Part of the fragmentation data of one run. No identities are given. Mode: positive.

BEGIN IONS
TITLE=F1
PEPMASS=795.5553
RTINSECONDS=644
198.9745 20
199.9831 9
287.0898 11
441.2430 11
455.2448 7
537.2715 7
589.4869 7
633.5482 9
753.5027 28
754.5043 12
763.5157 12
764.5149 9
791.4791 12
792.4923 17
793.4857 16
793.5701 12
793.6005 15
795.5559 100
END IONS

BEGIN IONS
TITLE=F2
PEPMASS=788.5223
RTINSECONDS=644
189.0932 5
204.1353 5
225.2117 5
235.1124 8
284.2997 5
309.2786 31
310.2878 8
327.2327 7
370.1444 6
415.1893 6
484.2793 5
506.2591 10
507.2849 5
575.5001 17
576.5017 13
786.5885 7
786.6742 6
788.5192 100
END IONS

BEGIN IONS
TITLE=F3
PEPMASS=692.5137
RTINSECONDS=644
205.0934 19
282.2889 17
327.0780 35
328.0821 13
355.2507 13
377.3231 19
395.3206 16
424.1486 24
439.2000 40
453.2173 34
549.4845 43
551.5051 100
552.5070 28
565.3503 46
566.3412 24
575.5063 71
579.3525 35
580.3554 13
END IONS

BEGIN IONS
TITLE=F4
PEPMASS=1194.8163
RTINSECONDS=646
563.2287 33
619.2928 32
620.2986 38
675.3562 52
729.2838 64
730.2895 43
731.4150 35
732.4169 30
785.3585 100
786.3558 57
787.4752 32
841.4130 53
842.4233 26
842.4592 20
897.4840 39
898.4829 23
899.6024 24
1194.8188 21
END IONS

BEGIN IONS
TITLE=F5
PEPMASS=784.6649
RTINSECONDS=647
184.0753 4
195.0043 36
217.1887 2
289.1759 3
308.2979 3
309.2797 100
310.2819 36
433.3016 4
557.3521 3
563.2396 3
563.5163 3
589.5125 6
591.5480 3
612.4984 5
633.5298 3
727.5003 3
781.5803 3
782.6172 3
END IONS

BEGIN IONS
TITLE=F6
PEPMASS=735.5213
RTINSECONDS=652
239.2343 17
313.2841 14
325.3832 14
336.2575 14
507.3443 16
549.4932 100
550.4866 18
563.5029 71
564.5058 46
565.3513 19
565.5066 24
577.5137 30
578.5209 29
591.5327 19
599.5024 14
691.4875 15
708.5433 18
733.5969 18
END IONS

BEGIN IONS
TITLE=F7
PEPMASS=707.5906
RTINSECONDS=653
327.0841 8
378.3167 13
395.3317 17
427.2328 8
439.2052 11
453.2196 25
563.5116 35
564.5126 21
565.3482 28
566.3546 14
579.3624 23
589.5264 30
590.5278 13
611.5058 22
691.4883 58
692.4955 24
705.5658 100
707.5931 25
END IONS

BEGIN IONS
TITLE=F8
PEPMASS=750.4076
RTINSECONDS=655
563.5003 16
564.5051 3
575.5037 10
576.5024 6
605.5413 3
607.5396 2
608.5327 2
691.4800 4
709.3795 100
710.3832 44
711.3789 48
712.3819 16
END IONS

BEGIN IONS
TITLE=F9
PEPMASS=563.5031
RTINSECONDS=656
167.9916 11
265.1780 17
282.2781 68
283.2751 15
290.2831 12
299.3026 13
300.2863 11
309.3313 12
310.3103 100
396.4168 7
529.5134 10
543.5029 8
545.5068 10
560.4977 8
560.6906 5
561.3212 29
561.5216 44
561.6208 8
END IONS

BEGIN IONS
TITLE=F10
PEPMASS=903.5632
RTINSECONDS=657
531.2386 9
558.2134 7
559.2516 9
563.2737 5
591.2604 100
592.2626 29
593.2675 22
608.2574 8
609.2712 30
610.2893 6
623.2939 26
624.3080 8
802.0065 5
869.5609 7
885.5385 12
886.5569 10
901.5820 16
903.5684 51
END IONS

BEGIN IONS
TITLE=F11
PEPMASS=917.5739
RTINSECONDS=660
217.1091 20
553.2551 16
565.2491 10
579.2623 51
580.2618 34
607.2404 11
609.2764 13
638.2720 10
639.2794 90
640.2814 43
643.2329 16
839.5101 11
860.5383 10
883.5347 14
899.5297 34
901.5461 15
915.7467 14
917.5733 100
END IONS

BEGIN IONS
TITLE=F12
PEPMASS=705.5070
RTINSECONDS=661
239.2336 29
377.3209 84
378.3069 67
395.3253 56
453.2180 44
563.5037 89
564.5032 65
565.3368 38
566.3386 26
579.3600 78
580.3593 23
589.5187 79
590.5274 68
611.5107 28
691.4938 50
702.5824 20
703.5518 82
705.4968 100
END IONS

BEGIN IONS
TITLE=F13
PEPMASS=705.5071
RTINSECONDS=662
327.0804 60
328.0832 27
377.3178 45
378.3007 36
395.3269 73
453.2238 54
454.2158 29
563.5031 53
564.5041 24
565.3472 23
579.3583 100
580.3702 45
589.5207 82
611.4987 23
691.4832 82
703.4720 17
703.5635 64
705.5013 92
END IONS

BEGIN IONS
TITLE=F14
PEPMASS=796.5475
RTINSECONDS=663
195.0040 29
216.1941 30
507.3720 30
641.4661 58
642.4725 31
655.5319 51
656.5251 35
684.4602 30
699.4981 54
721.5182 85
722.5187 41
750.4578 32
753.4932 100
753.5839 33
792.4877 38
793.4772 37
793.5755 42
794.6375 33
END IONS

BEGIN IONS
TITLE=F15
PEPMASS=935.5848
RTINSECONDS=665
197.0816 10
503.2461 19
551.2670 18
605.2780 9
609.2750 13
635.1010 9
639.2814 100
640.2833 29
641.2853 16
656.3054 9
657.2879 40
846.5198 9
847.5621 11
902.5536 11
919.5950 10
931.6410 9
933.5599 13
933.7222 15
END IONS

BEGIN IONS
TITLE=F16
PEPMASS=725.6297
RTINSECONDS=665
236.0919 27
248.0933 10
250.1074 48
262.1092 14
276.1205 11
304.1590 14
318.1689 21
386.2337 22
417.3744 16
435.3842 20
453.2205 26
579.3580 72
580.3655 31
581.3623 12
694.5092 12
705.5022 100
706.5024 77
707.5084 14
END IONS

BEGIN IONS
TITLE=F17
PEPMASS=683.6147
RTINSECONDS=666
261.2347 9
351.3005 100
352.2863 38
353.2872 19
367.2944 8
369.3152 54
370.3085 14
387.3235 8
563.5079 35
564.5060 22
573.4917 9
585.4882 17
586.4842 12
607.3903 11
680.6082 10
681.4898 12
681.5741 22
681.6923 8
END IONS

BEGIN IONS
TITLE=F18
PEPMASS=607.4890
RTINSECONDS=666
252.1694 16
253.2864 10
254.1922 8
275.2070 10
330.2404 14
333.2113 9
351.2298 14
387.3069 11
441.2197 8
477.4987 10
500.3604 9
513.1992 10
533.3652 13
603.5640 12
604.5333 10
605.5125 10
605.5939 23
607.4929 100
END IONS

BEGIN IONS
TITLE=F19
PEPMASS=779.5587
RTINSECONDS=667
184.0725 30
195.0024 74
195.0379 11
198.9733 12
216.9847 9
231.0699 21
244.1346 9
265.2559 15
365.1507 10
441.2393 9
533.3069 9
571.4781 13
589.5167 100
590.5099 21
723.4986 17
776.5372 10
777.5583 15
779.5598 23
END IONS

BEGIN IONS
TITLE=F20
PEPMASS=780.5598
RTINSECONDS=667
195.0030 80
198.9762 22
251.2403 8
309.2855 9
415.2124 8
501.2556 16
512.2424 11
589.5181 100
590.5194 40
603.5273 13
611.5059 20
625.5319 11
641.5117 9
720.6092 10
723.4771 16
777.5557 12
778.5858 11
780.5600 12
END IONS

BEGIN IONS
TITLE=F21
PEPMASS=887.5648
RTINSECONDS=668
203.1395 8
462.2949 9
533.2475 20
534.2506 30
549.1993 8
592.2604 8
593.2758 96
594.2812 42
595.2814 9
615.5678 8
762.4921 8
869.5632 21
870.5676 26
871.5582 9
884.7379 10
885.5497 14
885.6478 18
887.5612 100
END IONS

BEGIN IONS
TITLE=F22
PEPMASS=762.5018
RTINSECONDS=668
195.0072 16
197.0797 8
299.0632 8
441.2359 10
453.2215 12
501.2646 8
575.5010 100
576.5118 28
579.3610 15
589.5223 12
590.5232 13
603.5296 39
625.5167 48
643.5300 8
705.5007 41
706.4941 26
723.4979 24
762.4985 60
END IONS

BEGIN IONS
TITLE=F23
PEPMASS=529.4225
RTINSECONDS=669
269.2633 3
464.9893 3
479.2845 3
497.3941 100
498.4013 30
499.4044 9
500.4063 2
515.3982 3
516.4199 2
526.3585 2
529.4218 92
END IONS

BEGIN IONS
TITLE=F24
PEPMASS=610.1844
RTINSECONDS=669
221.0856 21
239.0931 35
240.0954 12
267.0005 27
281.0528 19
285.0080 49
286.0042 11
287.0081 11
299.0640 42
300.0646 14
339.0382 11
344.9760 17
355.0709 100
356.0696 32
400.9855 40
415.0370 14
418.9983 13
419.9882 11
END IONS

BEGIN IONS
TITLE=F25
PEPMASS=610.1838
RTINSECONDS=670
221.0858 27
239.0950 36
240.0982 13
266.9992 19
268.9780 15
281.0530 17
285.0103 60
286.0120 25
299.0603 51
300.0645 16
303.0255 11
344.9751 15
355.0698 100
356.0706 37
357.0695 34
400.9861 30
415.0385 18
418.9951 27
END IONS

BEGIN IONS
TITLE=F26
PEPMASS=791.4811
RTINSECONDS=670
198.9731 43
299.1921 7
320.2188 6
327.2189 10
328.2294 9
441.2350 7
478.3289 10
487.2425 7
506.2605 22
705.5101 7
734.5895 6
753.4322 6
758.7062 8
788.5184 90
789.5199 80
789.6176 14
789.6825 9
791.4841 100
END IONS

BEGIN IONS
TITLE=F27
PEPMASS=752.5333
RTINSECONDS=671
397.3854 10
411.3556 10
563.5017 100
564.5143 35
577.5229 11
579.3647 22
580.3751 9
589.5197 12
611.5056 15
612.4970 10
695.5381 19
705.4935 13
706.5105 24
709.4138 12
712.3803 9
749.4756 14
749.6026 9
750.6188 14
END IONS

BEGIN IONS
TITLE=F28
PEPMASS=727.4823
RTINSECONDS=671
235.0966 1
250.1102 1
432.3009 1
454.2183 2
563.4982 1
580.3594 3
581.3685 2
585.4838 1
589.5192 3
590.5306 1
683.4477 1
695.5441 2
706.5089 2
707.5084 2
708.5081 3
725.4661 3
725.6827 1
727.4808 100
END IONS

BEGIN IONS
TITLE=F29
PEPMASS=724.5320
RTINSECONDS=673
240.2357 3
327.0763 9
453.2192 25
454.2277 4
455.2277 3
549.4858 3
563.5026 7
565.3422 4
579.3623 64
580.3629 22
581.3619 9
586.4986 2
625.5186 3
705.4990 100
706.4343 3
706.5020 46
707.5074 13
708.5121 3
END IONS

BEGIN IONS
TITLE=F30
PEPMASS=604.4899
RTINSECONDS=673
173.1197 4
207.0651 7
210.1621 8
215.1828 6
233.1909 4
266.2240 4
266.2814 5
278.0829 5
295.1244 5
351.2485 19
362.2668 24
553.5712 5
575.4257 4
601.5325 8
602.4290 6
602.5009 5
602.5411 5
604.4933 100
END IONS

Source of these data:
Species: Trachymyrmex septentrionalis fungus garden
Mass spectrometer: maXis
Method: C18 reversed phase, ESI, maXis Q-TOF
Extract: dichloromethane/methanol
Material: fungus garden
Data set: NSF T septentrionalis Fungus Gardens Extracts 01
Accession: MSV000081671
